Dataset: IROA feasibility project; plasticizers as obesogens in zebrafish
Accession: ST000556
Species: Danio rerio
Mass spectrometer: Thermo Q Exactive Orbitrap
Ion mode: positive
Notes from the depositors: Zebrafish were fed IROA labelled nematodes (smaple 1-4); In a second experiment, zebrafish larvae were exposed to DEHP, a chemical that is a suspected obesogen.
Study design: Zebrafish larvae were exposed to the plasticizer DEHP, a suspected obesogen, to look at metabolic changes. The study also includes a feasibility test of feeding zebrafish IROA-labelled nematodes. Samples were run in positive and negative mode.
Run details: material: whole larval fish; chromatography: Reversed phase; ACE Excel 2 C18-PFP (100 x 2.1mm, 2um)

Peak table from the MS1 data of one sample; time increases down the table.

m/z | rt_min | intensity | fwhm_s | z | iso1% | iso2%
265.023 | 1.19 | 7.3e4 | 3 | - | - | -
185.984 | 1.19 | 7.2e4 | 3 | - | - | -
188.987 | 1.19 | 6.8e4 | 3 | - | - | -
170.977 | 1.19 | 6.5e4 | 3 | - | - | -
176.029 | 1.19 | 5.8e4 | 3 | - | - | -
237.028 | 1.19 | 5.8e4 | 3 | - | - | -
104.022 | 1.19 | 5.3e4 | 1 | - | - | -
139.531 | 1.19 | 5.1e4 | 3 | - | - | -
155.028 | 1.19 | 4.7e4 | 3 | - | - | -
206.033 | 1.19 | 4.6e4 | 3 | - | - | -
216.018 | 1.20 | 8.4e4 | 3 | - | - | -
133.061 | 1.20 | 7.0e4 | 2 | - | - | -
219.098 | 1.20 | 6.8e4 | 2 | - | - | -
515.142 | 1.20 | 5.2e4 | 5 | 2 | 43 | -
212.102 | 1.21 | 1.4e5 | 2 | 1 | 9 | -
143.039 | 1.22 | 5.7e4 | 31 | - | - | -
142.041 | 1.23 | 2.1e5 | 3 | - | - | -
141.065 | 1.23 | 1.5e5 | 3 | 1 | 9 | -
329.080 | 1.23 | 7.1e4 | 3 | 1 | 16 | -
189.123 | 1.24 | 1.9e5 | 3 | 1 | 9 | -
130.086 | 1.25 | 5.0e4 | 3 | - | - | -
211.002 | 1.25 | 5.2e4 | 60 | - | - | -
189.087 | 1.26 | 6.6e4 | 3 | - | - | -
201.039 | 1.26 | 6.5e4 | 6 | - | - | -
159.112 | 1.27 | 1.1e5 | 3 | 1 | 8 | -
244.129 | 1.27 | 7.1e4 | 3 | - | - | -
236.110 | 1.27 | 4.1e4 | 3 | - | - | -
131.081 | 1.27 | 4.9e4 | 11 | - | - | -
115.050 | 1.28 | 1.1e5 | 3 | - | - | -
233.112 | 1.28 | 9.2e4 | 3 | - | - | -
219.133 | 1.29 | 1.1e5 | 3 | 1 | 11 | -
308.064 | 1.29 | 4.6e4 | 3 | - | - | -
227.086 | 1.29 | 3.4e5 | 3 | 1 | 6 | -
112.050 | 1.29 | 4.8e4 | 4 | - | - | -
145.035 | 1.30 | 1.3e5 | 64 | - | - | -
159.100 | 1.30 | 4.3e4 | 3 | - | - | -
233.124 | 1.31 | 5.2e4 | 3 | - | - | -
162.076 | 1.32 | 4.6e4 | 3 | - | - | -
102.535 | 1.32 | 4.4e4 | 45 | - | - | -
148.019 | 1.33 | 7.8e4 | 98 | - | - | -
122.019 | 1.34 | 2.4e5 | 334 | - | - | -
245.112 | 1.34 | 5.5e4 | 3 | - | - | -
126.027 | 1.34 | 7.5e4 | 3 | - | - | -
114.518 | 1.34 | 4.2e4 | 3 | - | - | -
137.525 | 1.40 | 6.3e4 | 3 | - | - | -
203.102 | 1.40 | 5.6e4 | 4 | - | - | -
116.034 | 1.40 | 5.4e4 | 3 | - | - | -
195.029 | 1.40 | 4.4e4 | 3 | - | - | -
125.515 | 1.40 | 2.1e5 | 3 | - | - | -
146.029 | 1.40 | 7.5e4 | 6 | - | - | -
190.002 | 1.40 | 6.7e4 | 5 | - | - | -
232.012 | 1.40 | 6.4e4 | 3 | - | - | -
134.520 | 1.40 | 6.4e4 | 3 | - | - | -
255.028 | 1.40 | 4.7e4 | 3 | - | - | -
130.050 | 1.41 | 1.1e5 | 4 | - | - | -
213.018 | 1.41 | 6.2e4 | 3 | - | - | -
116.510 | 1.41 | 5.4e4 | 3 | - | - | -
88.039 | 1.41 | 1.0e5 | 5 | - | - | -
79.520 | 1.43 | 8.2e4 | 23 | - | - | -
129.052 | 1.43 | 3.0e5 | 3 | 1 | 5 | -
167.041 | 1.43 | 2.3e5 | 4 | 2 | 14 | -
333.074 | 1.43 | 1.4e5 | 3 | 1 | 15 | -
107.070 | 1.43 | 5.5e4 | 3 | - | - | -
124.097 | 1.43 | 5.5e4 | 3 | - | - | -
246.043 | 1.43 | 5.4e4 | 4 | - | - | -
136.062 | 1.44 | 1.8e5 | 4 | 1 | 6 | -
197.114 | 1.44 | 5.2e4 | 4 | - | - | -
325.088 | 1.45 | 3.6e5 | 3 | 1 | 12 | -
144.038 | 1.45 | 9.6e4 | 4 | - | - | -
198.062 | 1.45 | 5.4e4 | 3 | - | - | -
153.053 | 1.45 | 1.9e5 | 3 | - | - | -
291.116 | 1.45 | 7.4e4 | 4 | - | - | -
150.078 | 1.46 | 7.6e4 | 3 | - | - | -
190.013 | 1.47 | 2.7e5 | 5 | 1 | 5 | 8
130.602 | 1.48 | 1.4e5 | 4 | - | - | -
135.084 | 1.48 | 5.9e4 | 4 | - | - | -
147.112 | 1.48 | 4.7e4 | 4 | - | - | -
173.092 | 1.48 | 1.2e5 | 3 | 1 | 10 | -
308.089 | 1.53 | 1.1e5 | 3 | 1 | 15 | -
130.098 | 1.53 | 8.2e4 | 4 | - | - | -
82.537 | 1.55 | 1.2e5 | 10 | - | - | -
333.074 | 1.55 | 1.8e5 | 4 | 1 | 12 | -
167.041 | 1.56 | 9.7e4 | 3 | 2 | 12 | -
124.063 | 1.56 | 2.6e5 | 3 | 1 | 8 | -
266.073 | 1.56 | 1.0e5 | 4 | 1 | 11 | -
155.016 | 1.56 | 6.1e4 | 3 | - | - | -
169.061 | 1.57 | 3.0e5 | 3 | 1 | 8 | -
246.043 | 1.57 | 7.6e4 | 4 | - | - | -
165.043 | 1.58 | 1.9e5 | 3 | 2 | 16 | -
142.041 | 1.58 | 7.3e4 | 3 | - | - | -
146.092 | 1.59 | 1.2e5 | 3 | 1 | 7 | -
210.076 | 1.60 | 1.3e5 | 3 | 1 | 12 | -
90.020 | 1.61 | 6.6e4 | 55 | - | - | -
115.039 | 1.62 | 9.6e4 | 3 | - | - | -
97.029 | 1.63 | 2.8e5 | 4 | 1 | 5 | -
113.060 | 1.63 | 1.1e5 | 5 | - | - | -
125.032 | 1.67 | 1.2e5 | 3 | - | - | -
103.050 | 1.67 | 1.2e5 | 6 | - | - | -
162.076 | 1.69 | 5.0e4 | 4 | - | - | -
89.071 | 1.70 | 7.7e4 | 3 | - | - | -
222.503 | 1.70 | 4.3e4 | 4 | - | - | -
82.537 | 1.71 | 1.0e5 | 48 | - | - | -
214.517 | 1.71 | 1.7e5 | 4 | 2 | 20 | -
371.036 | 1.71 | 6.8e4 | 4 | - | - | -
224.024 | 1.71 | 4.7e4 | 4 | - | - | -
190.143 | 1.72 | 3.4e5 | 4 | 1 | 10 | -
189.123 | 1.74 | 8.9e4 | 3 | - | - | -
143.539 | 1.74 | 5.9e4 | 3 | - | - | -
155.031 | 1.74 | 5.2e4 | 4 | - | - | -
120.536 | 1.74 | 4.6e4 | 3 | - | - | -
134.534 | 1.75 | 1.8e5 | 3 | - | - | -
84.044 | 1.75 | 5.7e4 | 5 | - | - | -
123.026 | 1.75 | 4.7e4 | 3 | - | - | -
111.531 | 1.75 | 4.4e4 | 3 | - | - | -
152.031 | 1.75 | 2.1e5 | 3 | - | - | -
109.029 | 1.75 | 6.0e4 | 3 | - | - | -
331.159 | 1.76 | 6.0e4 | 3 | - | - | -
100.023 | 1.76 | 4.2e4 | 3 | - | - | -
270.998 | 1.77 | 1.3e5 | 3 | 1 | 7 | -
191.017 | 1.77 | 6.0e4 | 3 | - | - | -
185.030 | 1.77 | 2.0e5 | 3 | 1 | 5 | -
252.988 | 1.77 | 9.1e4 | 3 | - | - | -
170.032 | 1.77 | 9.2e4 | 4 | - | - | -
364.065 | 1.79 | 1.7e5 | 4 | 1 | 12 | -
193.623 | 1.81 | 6.8e4 | 9 | 2 | 23 | -
190.499 | 1.82 | 4.1e4 | 5 | - | - | -
361.183 | 1.83 | 9.7e4 | 2 | 1 | 20 | -
140.534 | 1.83 | 6.1e4 | 4 | - | - | -
386.239 | 1.83 | 4.5e4 | 3 | - | - | -
293.999 | 1.83 | 2.8e5 | 4 | 1 | 5 | 8
283.007 | 1.83 | 2.8e5 | 4 | - | - | -
116.024 | 1.83 | 2.4e5 | 4 | - | - | -
317.051 | 1.83 | 1.8e5 | 2 | - | - | -
419.083 | 1.83 | 1.7e5 | 2 | - | - | -
133.032 | 1.83 | 1.4e5 | 4 | - | - | -
435.047 | 1.83 | 1.4e5 | 3 | - | - | -
215.078 | 1.83 | 1.2e5 | 4 | - | - | -
255.011 | 1.83 | 1.1e5 | 4 | - | - | -
244.112 | 1.83 | 1.0e5 | 2 | - | - | -
126.514 | 1.83 | 7.7e4 | 4 | - | - | -
247.998 | 1.83 | 6.3e4 | 4 | - | - | -
237.000 | 1.83 | 6.1e4 | 4 | - | - | -
157.027 | 1.83 | 5.5e4 | 3 | - | - | -
180.040 | 1.83 | 5.4e4 | 4 | 2 | 21 | -
136.039 | 1.83 | 5.4e4 | 3 | - | - | -
232.076 | 1.83 | 5.1e4 | 3 | - | - | -
269.018 | 1.83 | 4.4e4 | 4 | - | - | -
633.094 | 1.83 | 4.2e4 | 2 | - | - | -
451.022 | 1.83 | 4.2e4 | 3 | - | - | -
237.010 | 1.83 | 1.5e5 | 3 | - | - | -
243.018 | 1.83 | 9.0e4 | 4 | - | - | -
72.007 | 1.83 | 8.4e4 | 4 | - | - | -
146.020 | 1.83 | 7.5e4 | 3 | - | - | -
194.524 | 1.83 | 7.2e4 | 3 | - | - | -
217.526 | 1.83 | 6.2e4 | 2 | 1 | 15 | -
158.030 | 1.83 | 5.3e4 | 3 | - | - | -
297.971 | 1.83 | 4.4e4 | 4 | - | - | -
121.072 | 1.84 | 1.4e5 | 20 | - | - | -
226.014 | 1.84 | 8.3e4 | 3 | - | - | -
128.009 | 1.84 | 7.6e4 | 4 | - | - | -
137.015 | 1.84 | 7.3e4 | 4 | - | - | -
278.027 | 1.84 | 6.9e4 | 4 | - | - | -
151.042 | 1.84 | 6.7e4 | 4 | - | - | -
114.055 | 1.84 | 4.5e4 | 217 | - | - | -
116.013 | 1.84 | 4.4e4 | 4 | - | - | -
149.024 | 1.84 | 9.8e4 | 6 | - | - | -
244.128 | 1.85 | 1.4e5 | 6 | - | - | -
236.110 | 1.85 | 6.9e4 | 6 | 1 | 19 | -
176.998 | 1.85 | 5.8e4 | 4 | - | - | -
168.065 | 1.86 | 1.3e5 | 4 | - | - | -
247.128 | 1.90 | 1.0e5 | 4 | - | - | -
252.076 | 1.93 | 1.6e5 | 4 | 2 | 25 | -
160.024 | 1.96 | 4.2e4 | 5 | - | - | -
182.104 | 1.96 | 3.0e5 | 4 | 1 | 8 | -
126.524 | 1.96 | 1.1e5 | 3 | - | - | -
183.051 | 1.96 | 1.1e5 | 4 | 1 | 7 | 10
273.084 | 1.96 | 6.6e4 | 3 | - | - | -
117.519 | 1.96 | 4.3e4 | 3 | - | - | -
138.043 | 1.97 | 2.2e5 | 4 | - | - | -
220.998 | 1.97 | 7.0e4 | 3 | - | - | -
276.107 | 1.97 | 4.2e4 | 5 | - | - | -
175.002 | 1.97 | 2.7e5 | 7 | 1 | 6 | 7
118.026 | 2.01 | 4.6e4 | 3 | - | - | -
116.053 | 2.02 | 3.3e5 | 11 | - | - | -
202.629 | 2.02 | 1.0e5 | 5 | - | - | -
117.055 | 2.06 | 5.1e4 | 4 | - | - | -
187.107 | 2.13 | 7.8e4 | 5 | - | - | -
205.118 | 2.15 | 1.5e5 | 4 | 1 | 10 | -
228.097 | 2.17 | 4.7e4 | 4 | - | - | -
112.050 | 2.17 | 1.8e5 | 4 | 1 | 5 | -
92.522 | 2.17 | 1.6e5 | 38 | - | - | -
126.027 | 2.17 | 5.2e4 | 11 | - | - | -
79.520 | 2.18 | 8.8e4 | 42 | - | - | -
367.159 | 2.18 | 4.4e4 | 2 | - | - | -
196.047 | 2.18 | 4.4e4 | 4 | - | - | -
250.080 | 2.19 | 7.4e4 | 4 | 1 | 9 | -
154.083 | 2.20 | 2.2e5 | 4 | 1 | 8 | -
133.099 | 2.21 | 1.3e5 | 4 | - | - | -
219.133 | 2.21 | 1.0e5 | 4 | - | - | -
134.106 | 2.21 | 1.2e5 | 4 | 1 | 5 | -
110.519 | 2.22 | 1.8e5 | 3 | - | - | -
232.128 | 2.22 | 1.4e5 | 3 | - | - | -
224.110 | 2.22 | 6.7e4 | 4 | - | - | -
117.518 | 2.22 | 4.8e4 | 4 | - | - | -
104.034 | 2.22 | 4.6e4 | 15 | - | - | -
119.525 | 2.22 | 2.9e5 | 4 | - | - | -
145.029 | 2.22 | 1.6e5 | 3 | - | - | -
122.027 | 2.23 | 1.8e5 | 3 | - | - | -
131.033 | 2.23 | 1.3e5 | 3 | - | - | -
179.004 | 2.23 | 5.9e4 | 3 | - | - | -
101.023 | 2.23 | 1.3e5 | 4 | 1 | 10 | -
123.047 | 2.23 | 6.2e4 | 3 | - | - | -
299.119 | 2.23 | 4.2e4 | 4 | - | - | -
198.076 | 2.28 | 3.1e5 | 4 | 1 | 11 | -
162.008 | 2.36 | 1.0e5 | 15 | - | - | -
90.020 | 2.36 | 7.3e4 | 255 | - | - | -
299.099 | 2.40 | 8.0e4 | 4 | 1 | 13 | -
189.123 | 2.40 | 5.1e4 | 4 | - | - | -
232.129 | 2.42 | 7.3e4 | 4 | 1 | 15 | -
332.076 | 2.45 | 6.3e4 | 5 | 1 | 13 | -
143.162 | 2.48 | 7.1e4 | 3 | - | - | -
102.518 | 2.49 | 4.2e4 | 81 | - | - | -
140.152 | 2.49 | 1.5e5 | 4 | - | - | -
95.153 | 2.49 | 1.0e5 | 4 | - | - | -
164.147 | 2.49 | 1.0e5 | 4 | - | - | -
144.168 | 2.50 | 1.2e5 | 4 | - | - | -
219.133 | 2.50 | 4.7e4 | 3 | - | - | -
79.520 | 2.50 | 1.0e5 | 20 | - | - | -
246.043 | 2.50 | 7.2e4 | 4 | - | - | -
274.103 | 2.50 | 6.5e4 | 4 | - | - | -
111.009 | 2.50 | 4.3e4 | 2 | - | - | -
260.072 | 2.50 | 1.1e5 | 4 | - | - | -
76.039 | 2.50 | 4.9e4 | 177 | - | - | -
348.068 | 2.51 | 8.9e4 | 3 | - | - | -
133.099 | 2.51 | 2.2e5 | 4 | - | - | -
143.958 | 2.52 | 9.5e4 | 278 | - | - | -
125.071 | 2.52 | 4.5e4 | 5 | - | - | -
136.115 | 2.52 | 5.0e4 | 4 | - | - | -
75.031 | 2.52 | 4.6e4 | 4 | - | - | -
145.954 | 2.52 | 4.5e4 | 234 | - | - | -
160.104 | 2.52 | 2.7e5 | 4 | - | - | -
144.992 | 2.52 | 1.0e5 | 293 | - | - | -
216.054 | 2.52 | 8.5e4 | 4 | - | - | -
90.110 | 2.52 | 7.0e4 | 4 | - | - | -
106.992 | 2.52 | 5.6e4 | 222 | - | - | -
176.065 | 2.52 | 5.5e4 | 3 | - | - | -
84.064 | 2.52 | 4.4e4 | 6 | - | - | -
139.119 | 2.53 | 1.3e5 | 4 | - | - | -
129.979 | 2.53 | 7.3e4 | 282 | - | - | -
102.013 | 2.53 | 4.7e4 | 3 | - | - | -
134.106 | 2.53 | 2.2e5 | 4 | - | - | -
126.990 | 2.53 | 1.1e5 | 274 | - | - | -
79.520 | 2.53 | 1.1e5 | 11 | - | - | -
83.022 | 2.54 | 2.7e5 | 2 | - | - | -
169.976 | 2.54 | 7.9e4 | 242 | - | - | -
140.961 | 2.54 | 4.7e4 | 237 | - | - | -
138.076 | 2.55 | 6.4e4 | 1 | - | - | -
166.072 | 2.57 | 5.5e4 | 4 | - | - | -
89.035 | 2.57 | 1.4e5 | 216 | - | - | -
92.522 | 2.58 | 1.5e5 | 41 | - | - | -
90.055 | 2.69 | 1.5e5 | 153 | 1 | 3 | -
247.128 | 2.69 | 6.3e4 | 4 | 1 | 11 | -
282.490 | 2.69 | 6.5e4 | 12 | - | - | -
175.107 | 2.73 | 2.0e5 | 5 | 1 | 7 | -
171.534 | 2.74 | 3.5e5 | 4 | 2 | 13 | -
267.058 | 2.74 | 2.1e5 | 4 | 1 | 10 | -
142.123 | 2.74 | 6.4e4 | 6 | - | - | -
329.029 | 2.74 | 4.8e4 | 4 | - | - | -
133.049 | 2.74 | 4.4e4 | 4 | - | - | -
183.042 | 2.75 | 5.8e4 | 4 | 2 | 18 | -
233.149 | 2.76 | 1.1e5 | 5 | 1 | 14 | -
121.040 | 2.88 | 2.4e5 | 4 | 1 | 6 | -
161.032 | 2.88 | 4.3e4 | 4 | - | - | -
88.076 | 2.93 | 9.3e4 | 12 | - | - | -
79.520 | 2.95 | 7.8e4 | 19 | - | - | -
126.027 | 2.95 | 4.3e4 | 47 | - | - | -
160.133 | 2.98 | 1.9e5 | 6 | - | - | -
260.160 | 2.99 | 4.2e4 | 5 | - | - | -
81.014 | 3.04 | 5.3e4 | 46 | - | - | -
181.059 | 3.07 | 4.9e4 | 4 | - | - | -
198.062 | 3.08 | 4.2e4 | 4 | - | - | -
201.039 | 3.09 | 4.6e4 | 5 | - | - | -
247.128 | 3.10 | 5.4e4 | 5 | - | - | -
269.113 | 3.11 | 4.7e4 | 5 | 1 | 16 | -
79.520 | 3.12 | 8.4e4 | 10 | - | - | -
153.052 | 3.13 | 6.4e4 | 6 | - | - | -
113.060 | 3.14 | 6.0e4 | 8 | - | - | -
238.092 | 3.15 | 2.1e5 | 5 | - | - | -
239.101 | 3.15 | 1.9e5 | 5 | - | - | -
240.109 | 3.15 | 9.8e4 | 5 | 1 | 9 | -
165.064 | 3.16 | 6.7e4 | 5 | - | - | -
164.056 | 3.16 | 5.8e4 | 4 | - | - | -
304.066 | 3.18 | 7.8e4 | 4 | 1 | 14 | -
201.028 | 3.19 | 3.5e5 | 5 | 2 | 14 | -
344.057 | 3.19 | 2.0e5 | 5 | 1 | 15 | -
209.015 | 3.19 | 7.4e4 | 5 | 2 | 19 | -
180.515 | 3.19 | 5.7e4 | 4 | - | - | -
197.507 | 3.20 | 4.1e4 | 5 | - | - | -
269.161 | 3.22 | 7.2e4 | 5 | - | - | -
146.029 | 3.31 | 6.2e4 | 191 | - | - | -
92.522 | 3.34 | 1.4e5 | 110 | - | - | -
125.069 | 3.37 | 5.2e4 | 5 | - | - | -
129.064 | 3.38 | 1.1e5 | 5 | - | - | -
204.063 | 3.38 | 3.1e5 | 4 | 1 | 10 | -
210.083 | 3.38 | 2.0e5 | 4 | 1 | 3 | -
79.520 | 3.38 | 8.4e4 | 34 | - | - | -
153.064 | 3.38 | 4.9e4 | 5 | - | - | -
187.098 | 3.38 | 1.7e5 | 5 | - | - | -
129.020 | 3.38 | 5.7e4 | 276 | - | - | -
272.053 | 3.38 | 5.4e4 | 5 | - | - | -
123.044 | 3.39 | 2.1e5 | 6 | 1 | 8 | -
119.049 | 3.39 | 9.3e4 | 4 | 1 | 6 | -
147.044 | 3.39 | 8.1e4 | 5 | - | - | -
107.049 | 3.39 | 4.7e4 | 7 | - | - | -
88.525 | 3.39 | 1.2e5 | 317 | - | - | -
141.978 | 3.39 | 1.1e5 | 278 | - | - | -
266.032 | 3.39 | 7.5e4 | 5 | 1 | 12 | -
113.023 | 3.43 | 5.0e4 | 6 | - | - | -
260.072 | 3.47 | 2.6e5 | 6 | 2 | 24 | -
166.073 | 3.47 | 7.0e4 | 5 | - | - | -
97.008 | 3.51 | 4.4e4 | 185 | - | - | -
147.989 | 3.53 | 4.1e4 | 273 | - | - | -
90.976 | 3.53 | 9.7e4 | 199 | - | - | -
181.060 | 3.55 | 2.2e5 | 5 | - | - | -
182.068 | 3.55 | 1.1e5 | 5 | 1 | 8 | -
226.057 | 3.55 | 8.1e4 | 5 | - | - | -
139.022 | 3.55 | 5.0e4 | 4 | - | - | -
130.017 | 3.55 | 7.0e4 | 276 | - | - | -
202.033 | 3.56 | 1.6e5 | 5 | - | - | -
159.535 | 3.56 | 1.1e5 | 5 | 2 | 13 | -
148.026 | 3.56 | 2.6e5 | 5 | - | - | -
150.529 | 3.56 | 4.3e4 | 5 | - | - | -
101.059 | 3.59 | 1.2e5 | 5 | - | - | -
147.065 | 3.60 | 1.1e5 | 5 | 1 | 7 | -
122.528 | 3.60 | 6.8e4 | 5 | - | - | -
131.534 | 3.60 | 5.5e4 | 4 | - | - | -
164.092 | 3.60 | 4.8e4 | 5 | - | - | -
169.047 | 3.60 | 1.7e5 | 5 | 1 | 7 | -
186.616 | 3.64 | 1.7e5 | 8 | - | - | -
88.076 | 3.73 | 9.5e4 | 8 | - | - | -
224.110 | 3.77 | 4.1e4 | 5 | 1 | 19 | -
81.014 | 3.78 | 5.4e4 | 66 | - | - | -
150.530 | 3.79 | 4.7e4 | 6 | - | - | -
232.128 | 3.79 | 7.7e4 | 5 | - | - | -
136.543 | 3.80 | 1.1e5 | 5 | - | - | -
137.039 | 3.80 | 4.7e4 | 5 | - | - | -
113.038 | 3.81 | 1.7e5 | 6 | - | - | -
155.016 | 3.81 | 6.3e4 | 5 | - | - | -
307.082 | 3.90 | 6.3e4 | 7 | 2 | 27 | -
139.087 | 3.99 | 4.8e4 | 5 | - | - | -
204.133 | 4.04 | 2.4e5 | 6 | 1 | 9 | -
88.076 | 4.14 | 9.7e4 | 23 | - | - | -
139.037 | 4.15 | 4.2e4 | 5 | - | - | -
99.044 | 4.15 | 6.7e4 | 6 | - | - | -
173.078 | 4.18 | 2.4e5 | 6 | 1 | 8 | -
151.096 | 4.19 | 9.2e4 | 6 | 1 | 10 | -
90.976 | 4.24 | 9.1e4 | 34 | - | - | -
167.977 | 4.25 | 9.8e4 | 316 | - | - | -
79.520 | 4.36 | 8.7e4 | 56 | - | - | -
190.002 | 4.40 | 5.3e4 | 139 | - | - | -
203.139 | 4.46 | 9.1e4 | 6 | 1 | 11 | -
261.143 | 4.59 | 5.5e4 | 7 | - | - | -
125.002 | 4.64 | 5.8e4 | 183 | - | - | -
145.000 | 4.66 | 5.2e4 | 198 | - | - | -
140.982 | 4.67 | 7.4e4 | 279 | - | - | -
162.008 | 4.69 | 1.1e5 | 191 | - | - | -
120.966 | 4.69 | 4.3e4 | 223 | - | - | -
138.986 | 4.76 | 9.8e4 | 308 | - | - | -
81.014 | 4.77 | 5.1e4 | 5 | - | - | -
154.941 | 4.78 | 4.6e4 | 235 | - | - | -
90.976 | 4.78 | 9.0e4 | 27 | - | - | -
187.986 | 4.79 | 1.0e5 | 301 | - | - | -
157.973 | 4.82 | 9.1e4 | 303 | - | - | -
127.989 | 4.82 | 5.2e4 | 309 | - | - | -
105.003 | 4.85 | 5.5e4 | 186 | - | - | -
120.981 | 4.86 | 1.7e5 | 182 | - | - | -
99.003 | 4.87 | 8.2e4 | 224 | - | - | -
88.076 | 4.89 | 9.6e4 | 57 | - | - | -
200.972 | 4.91 | 6.9e4 | 188 | - | - | -
160.973 | 4.91 | 4.4e4 | 198 | - | - | -
137.987 | 4.92 | 1.2e5 | 309 | - | - | -
100.112 | 4.93 | 4.4e4 | 9 | - | - | -
114.971 | 5.01 | 4.7e4 | 235 | - | - | -
148.976 | 5.09 | 3.0e5 | 232 | - | - | -
258.075 | 5.10 | 6.3e4 | 7 | - | - | -
166.986 | 5.11 | 7.4e4 | 131 | - | - | -
92.522 | 5.14 | 1.3e5 | 8 | - | - | -
79.520 | 5.14 | 9.6e4 | 46 | - | - | -
116.966 | 5.19 | 1.6e5 | 226 | - | - | -
126.998 | 5.19 | 5.3e4 | 206 | - | - | -
90.976 | 5.21 | 9.3e4 | 22 | - | - | -
189.123 | 5.28 | 1.5e5 | 7 | 1 | 8 | -
276.070 | 5.30 | 2.6e5 | 7 | 1 | 10 | -
175.020 | 5.30 | 6.2e4 | 6 | 2 | 15 | -
236.077 | 5.31 | 2.4e5 | 7 | - | - | -
167.034 | 5.31 | 2.0e5 | 7 | 2 | 15 | -
155.526 | 5.31 | 1.1e5 | 6 | - | - | -
338.041 | 5.31 | 8.0e4 | 7 | 1 | 13 | -
161.969 | 5.38 | 9.2e4 | 243 | - | - | -
163.965 | 5.41 | 4.3e4 | 197 | - | - | -
